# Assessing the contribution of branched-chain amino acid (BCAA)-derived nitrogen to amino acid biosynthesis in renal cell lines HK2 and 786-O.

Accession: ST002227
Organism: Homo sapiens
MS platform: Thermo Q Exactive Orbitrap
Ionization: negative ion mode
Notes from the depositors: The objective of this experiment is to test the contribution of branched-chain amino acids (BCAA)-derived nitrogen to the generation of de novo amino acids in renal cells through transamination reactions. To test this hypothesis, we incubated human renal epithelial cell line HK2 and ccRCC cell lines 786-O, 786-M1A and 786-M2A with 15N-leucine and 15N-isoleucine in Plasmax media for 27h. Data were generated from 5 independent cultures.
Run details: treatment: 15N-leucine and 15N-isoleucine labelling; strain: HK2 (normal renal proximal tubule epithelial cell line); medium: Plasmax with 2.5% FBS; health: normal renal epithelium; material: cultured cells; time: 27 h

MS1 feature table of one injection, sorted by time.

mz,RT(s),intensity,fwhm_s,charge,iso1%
286.977,545,5.9e4,14,-,-
486.020,545,5.8e4,10,-,-
272.999,546,3.6e5,19,-,-
123.997,546,1.3e5,18,-,-
229.971,546,6.8e4,23,-,-
507.148,546,6.4e4,19,-,-
416.960,546,6.3e4,12,-,-
89.024,548,6.4e5,6,-,-
436.112,548,2.5e5,15,-,-
457.992,548,1.3e5,18,-,-
269.963,548,1.2e5,19,-,-
361.006,548,9.3e4,16,-,-
124.025,548,9.1e4,18,-,-
125.013,549,6.0e4,15,-,-
123.994,550,2.2e5,19,-,-
152.035,550,2.2e5,197,-,-
376.967,550,1.5e5,19,-,-
194.049,550,7.7e4,9,-,-
284.267,550,5.8e4,7,-,-
93.019,551,1.1e5,97,-,-
206.010,551,7.7e4,27,-,-
124.003,553,2.3e5,5,-,-
243.054,553,1.1e5,19,-,-
117.928,553,8.0e4,20,-,-
335.935,553,6.1e4,13,-,-
258.981,554,5.9e5,60,1,9
359.119,554,2.8e5,17,1,12
78.919,554,1.6e5,16,-,-
298.989,554,9.6e4,11,-,-
188.939,554,6.9e4,11,-,-
357.141,554,6.5e4,15,-,-
218.010,554,6.1e4,18,-,-
260.979,555,6.5e5,60,-,-
292.891,555,7.8e4,13,-,-
89.024,556,9.8e5,19,-,-
113.024,556,6.6e5,24,1,6
102.056,556,4.3e5,44,-,-
277.047,556,1.2e5,10,-,-
239.022,556,7.0e4,13,-,-
320.028,556,5.7e4,11,-,-
